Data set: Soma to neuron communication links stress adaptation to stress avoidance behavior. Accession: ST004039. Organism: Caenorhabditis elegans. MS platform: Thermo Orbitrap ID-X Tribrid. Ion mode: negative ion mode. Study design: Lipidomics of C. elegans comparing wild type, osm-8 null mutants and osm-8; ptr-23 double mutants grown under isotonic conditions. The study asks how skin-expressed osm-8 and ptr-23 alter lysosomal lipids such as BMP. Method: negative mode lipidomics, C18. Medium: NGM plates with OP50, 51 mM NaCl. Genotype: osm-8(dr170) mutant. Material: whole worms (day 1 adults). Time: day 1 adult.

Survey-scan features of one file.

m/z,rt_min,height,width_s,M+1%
557.3327,12.36,3.4e4,17,-
816.5747,12.38,1.1e5,14,50
463.2544,12.38,7.5e4,24,-
339.2537,12.38,6.2e4,43,-
471.2959,12.38,4.1e4,73,-
281.1029,12.38,4.0e4,58,-
270.2154,12.38,3.9e4,67,-
537.3460,12.38,3.8e4,46,-
309.1342,12.38,3.5e4,12,-
603.3381,12.38,3.4e4,14,-
833.5650,12.41,1.1e5,17,58
730.5378,12.41,1.0e5,8,-
806.5464,12.41,6.8e4,14,-
273.9784,12.41,4.9e4,30,-
261.1705,12.41,4.8e4,154,-
389.2540,12.41,4.1e4,29,-
258.1426,12.41,4.1e4,21,-
339.2173,12.41,3.8e4,14,-
445.1710,12.41,3.6e4,18,-
446.2473,12.41,3.5e4,15,-
761.5328,12.43,7.1e4,14,-
436.2266,12.43,4.7e4,44,-
353.3057,12.43,4.1e4,62,-
295.1548,12.43,4.0e4,30,-
497.3842,12.43,3.8e4,17,-
425.2175,12.43,3.7e4,14,-
401.2904,12.43,3.6e4,30,-
589.3588,12.43,3.6e4,21,-
767.6032,12.46,7.5e4,9,-
994.5959,12.46,7.2e4,21,57
894.6214,12.46,6.3e4,11,-
587.3431,12.46,3.3e4,17,-
734.5121,12.49,1.5e5,6,38
513.3064,12.49,4.0e4,26,-
455.3738,12.49,3.8e4,30,-
297.0470,12.51,7.1e4,9,-
834.5263,12.51,4.1e4,6,-
376.2054,12.51,3.8e4,32,-
477.1971,12.51,3.3e4,44,-
443.2471,12.54,1.8e5,15,-
790.5376,12.54,9.0e4,9,-
826.5590,12.54,8.2e4,11,-
372.1741,12.54,4.4e4,14,-
331.2124,12.54,4.4e4,69,-
483.3321,12.54,4.3e4,113,-
533.3327,12.54,4.0e4,34,-
367.1757,12.54,3.9e4,53,-
536.2792,12.54,3.8e4,18,-
477.3064,12.54,3.6e4,27,-
863.5641,12.56,1.4e5,15,55
808.5488,12.56,9.4e4,11,78
545.2599,12.56,5.6e4,158,-
478.2734,12.56,3.7e4,29,-
402.2211,12.56,3.6e4,21,-
309.2797,12.56,3.2e4,35,-
534.2997,12.56,3.2e4,12,-
928.5285,12.59,6.8e4,9,-
849.5003,12.59,6.1e4,8,-
708.5449,12.59,4.7e4,6,-
254.2204,12.59,4.0e4,114,-
792.5759,12.61,5.9e4,8,-
791.5542,12.61,5.4e4,6,-
565.2863,12.61,5.4e4,41,-
416.0215,12.61,5.0e4,38,-
473.2024,12.61,4.9e4,110,-
453.2338,12.61,4.0e4,58,-
481.2288,12.61,3.9e4,33,-
325.2746,12.61,3.6e4,21,-
619.3331,12.61,3.5e4,18,-
497.3476,12.61,3.3e4,8,-
798.5643,12.64,9.7e4,11,61
820.6151,12.64,8.3e4,6,-
864.6107,12.64,6.4e4,6,-
762.5648,12.64,4.8e4,6,-
454.1925,12.64,3.9e4,23,-
339.2173,12.66,3.6e4,14,-
659.4889,12.69,7.6e4,9,55
822.5260,12.69,5.6e4,8,-
479.2491,12.69,3.9e4,53,-
357.1186,12.69,3.3e4,17,-
962.6085,12.71,1.9e5,9,50
720.3538,12.71,6.6e4,6,-
1044.6119,12.71,3.9e4,8,-
446.2470,12.71,3.4e4,20,-
786.5646,12.74,6.8e4,9,-
883.5814,12.74,4.3e4,6,-
784.5105,12.76,4.2e4,8,-
337.2359,12.76,4.2e4,35,-
393.1761,12.76,3.5e4,9,-
452.1769,12.82,3.9e4,20,-
299.0059,12.84,5.3e4,20,-
979.6585,12.84,4.6e4,9,-
896.5622,12.84,4.0e4,6,-
868.6060,12.87,1.8e5,11,50
690.5073,12.89,2.0e5,9,43
811.5295,12.89,4.8e4,8,-
494.2235,12.89,3.3e4,27,-
690.5516,12.92,1.5e5,9,39
663.5332,12.92,6.8e4,8,-
645.2950,12.94,8.8e4,24,-
